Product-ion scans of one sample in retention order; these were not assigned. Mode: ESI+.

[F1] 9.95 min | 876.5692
mz:
808.585,809.585,806.567,146.982,749.510,807.570,625.515,750.510,747.496,810.593,623.500,207.997,748.499,603.536,793.483,626.525,876.556,789.449,283.020,811.598,693.487,601.524
int:
1000,495,431,357,348,200,196,182,161,129,119,95,85,84,83,78,67,66,63,60,58,57

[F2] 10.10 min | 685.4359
mz:
311.296,685.436,682.635,297.280,683.639,683.128,312.298,283.264,683.466,398.366,682.797,298.283,184.074,284.268,683.793,399.365,325.310,313.311
int:
1000,812,490,452,287,223,208,203,147,144,135,127,57,50,47,42,39,26

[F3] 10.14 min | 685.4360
mz:
685.437,311.296,682.634,297.281,683.128,682.791,683.640,312.301,283.266,683.461,398.365,298.282,399.368,284.267,683.792,184.072,313.302,339.324,682.487,682.439,325.310
int:
1000,951,502,389,326,262,228,224,205,169,160,98,74,73,73,51,45,33,30,29,21

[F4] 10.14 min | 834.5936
mz:
146.982,834.601,184.074,651.532,775.529,832.582,649.514,776.525,652.536,773.512,207.999,629.548,650.521,86.098,774.580,774.518,831.571,653.547,627.535,648.505,777.534,630.551
int:
1000,858,773,680,531,391,374,322,288,259,231,183,171,158,147,138,131,123,94,91,90,90

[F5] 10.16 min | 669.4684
mz:
669.466,283.265,311.294,309.281,284.266,536.332,312.298,666.601,667.610,297.282,226.953,264.266,310.283,158.965,265.275,313.312
int:
1000,909,812,288,202,191,157,147,125,94,87,83,78,75,59,46

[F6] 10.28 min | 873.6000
mz:
873.604,808.581,749.510,806.568,809.585,146.982,808.485,625.520,747.496,807.570,809.489,623.499,750.517,810.596,86.098,226.951,604.525,603.528,602.517,810.492,807.509,803.539
int:
1000,401,165,164,154,135,124,76,57,49,46,45,44,41,33,33,26,22,20,20,18,17

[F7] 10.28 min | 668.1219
mz:
311.295,283.262,309.281,668.116,666.601,226.950,312.299,284.267,264.268,532.474,310.283,158.965,281.245,665.448,297.284,536.336,664.591,384.339
int:
1000,925,541,453,348,210,195,179,105,73,73,70,67,66,58,57,50,49

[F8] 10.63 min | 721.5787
mz:
397.276,721.581,398.280,184.073,226.954,347.292,158.965,399.283,685.439,243.941,148.997,577.513,719.458,348.299,719.541,718.462
int:
1000,952,217,186,159,99,82,71,62,55,52,51,45,41,36,27

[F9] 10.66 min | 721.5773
mz:
397.277,721.577,184.076,398.279,226.954,347.291,243.946,399.275,577.522,148.996,685.430,719.477,597.489,124.998,348.297,158.966,242.926
int:
1000,838,278,264,146,65,59,57,45,44,43,37,36,35,32,30,29

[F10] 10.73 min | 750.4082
mz:
709.382,710.385,711.381,712.382,184.074,713.384,747.490,361.278,748.500
int:
1000,501,491,217,68,39,38,32,20

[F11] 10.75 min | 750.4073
mz:
709.381,710.385,711.382,712.383,713.385,184.073
int:
1000,495,485,168,35,26

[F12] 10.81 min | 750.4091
mz:
709.381,711.381,710.385,712.383,713.386
int:
1000,511,480,179,34

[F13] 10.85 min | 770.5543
mz:
770.556,283.264,311.296,226.952,184.074,340.321,368.353,164.010,362.926,312.296,284.267,768.572,727.472,158.966,430.915,294.939,728.476,195.004,646.571,380.316,146.982,709.505
int:
1000,952,941,880,496,449,417,370,183,179,167,165,164,154,144,138,125,120,120,101,99,92

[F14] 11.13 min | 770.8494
mz:
226.952,184.074,164.009,727.465,362.929,430.915,768.577,158.964,195.003,626.521,385.276,728.470,627.533,487.220,639.507,294.940,120.966,629.497,265.964,145.998,709.483,647.513
int:
1000,509,300,271,232,171,152,146,127,127,124,119,96,84,84,75,69,69,63,62,62,60

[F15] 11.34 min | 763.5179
mz:
101.071,184.075,625.518,164.010,226.950,621.488,622.494,760.587,185.078,763.513,102.075,599.508,158.966,719.457,120.967,626.512,720.466,760.531,339.288,761.543,146.984,577.513
int:
1000,831,113,97,86,85,60,59,51,43,40,38,35,34,33,31,30,30,28,23,21,21

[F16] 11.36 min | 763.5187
mz:
101.072,184.074,625.516,621.481,164.009,226.952,760.590,102.073,719.468,622.489,120.968,626.523,185.078,720.469,763.512,761.586,216.922,599.507,158.966,146.982,124.998,600.508
int:
1000,737,113,87,75,62,59,54,54,49,40,38,35,30,29,26,26,25,25,23,23,21

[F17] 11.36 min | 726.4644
mz:
685.437,686.440,687.444
int:
1000,490,104

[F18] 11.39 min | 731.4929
mz:
687.443,686.439,688.447,184.073,226.953,69.046,689.445,685.429
int:
1000,271,187,66,55,39,27,21

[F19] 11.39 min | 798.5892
mz:
311.296,798.590,368.353,312.301,184.075,796.527,226.953,369.361,408.344,674.606,158.965,313.305,164.010,146.982,753.485,794.884,754.488,795.551,795.498,675.621,265.964,409.347
int:
1000,726,513,163,148,132,84,83,77,61,60,59,54,51,51,47,43,39,36,35,31,30

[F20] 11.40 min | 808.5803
mz:
808.582,184.074,146.983,749.513,625.515,806.572,603.534,750.517,265.964,226.952,623.503,626.518,747.486,751.523,627.535,748.498,624.505,147.984,605.550,185.078,601.511,208.001
int:
1000,935,880,501,461,307,269,238,227,227,184,183,182,126,100,91,90,86,84,81,81,70

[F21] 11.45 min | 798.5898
mz:
311.295,798.591,368.353,312.299,184.075,226.952,796.527,369.360,408.350,753.487,164.010,674.602,311.251,158.965,313.304,754.495,796.616,370.362,795.492,362.930,265.963,613.478
int:
1000,704,536,229,221,140,131,115,98,87,61,59,51,50,38,38,37,37,33,29,25,22

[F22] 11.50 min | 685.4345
mz:
685.435,311.296,682.633,683.636,398.367,312.298,297.280,283.262,399.367,298.282,226.956,158.963,90.977,683.550,616.500,313.299
int:
1000,915,466,293,273,219,217,138,116,67,64,46,38,21,20,19

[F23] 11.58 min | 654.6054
mz:
283.264,654.601,297.280,311.294,269.251,226.952,284.267,298.280,158.965,312.295,255.234,520.338,243.944,270.250,370.329,398.372,588.533,285.272,589.475
int:
1000,703,629,593,449,303,185,176,152,139,125,113,103,98,47,45,42,36,35

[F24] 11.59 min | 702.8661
mz:
226.953,158.965,312.299,313.303,362.927,311.294,699.658,90.978,294.941,227.953,430.913,184.072,314.309,700.661,339.288,265.963
int:
1000,232,146,114,109,98,97,69,49,42,38,31,30,28,27,22

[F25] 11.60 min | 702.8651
mz:
226.953,158.965,312.300,362.926,313.302,699.665,311.298,314.307,90.977,430.916,294.939,265.965,227.960,339.293
int:
1000,274,161,141,107,94,79,62,58,52,48,27,24,22

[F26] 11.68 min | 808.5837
mz:
146.983,184.075,808.583,749.513,625.519,226.952,806.571,265.963,603.538,623.498,626.520,750.514,158.965,751.526,747.495,86.098,604.537,627.532,401.940,362.928,748.492,601.519
int:
1000,951,865,442,435,421,378,340,261,198,188,180,168,155,125,118,103,100,97,93,72,67

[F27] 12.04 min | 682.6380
mz:
311.296,682.635,398.364,312.298,297.282,399.368,283.265,158.967,309.285,679.465,416.372,226.951,284.274,680.468
int:
1000,581,404,330,165,115,77,47,43,42,33,28,27,27

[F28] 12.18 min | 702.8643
mz:
226.952,158.965,362.927,430.914,294.940,90.977,227.956
int:
1000,203,169,88,64,56,41

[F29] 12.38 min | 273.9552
mz:
234.952,252.963,84.960,174.900,192.911,216.943,210.922,250.937,226.967,158.929,198.933,194.949,257.972,176.939,235.950,146.906,248.946,222.946,260.922,208.954,204.933,228.968
int:
1000,397,155,102,95,90,80,73,66,64,62,51,47,47,45,44,38,34,33,30,29,29

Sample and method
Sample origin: Mus musculus
Instrument: impact
Preparation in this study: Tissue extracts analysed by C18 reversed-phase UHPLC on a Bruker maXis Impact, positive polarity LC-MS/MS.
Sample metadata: material: cervix; treatment: GBS colonization; method: C18 RP-UHPLC positive maXis Impact
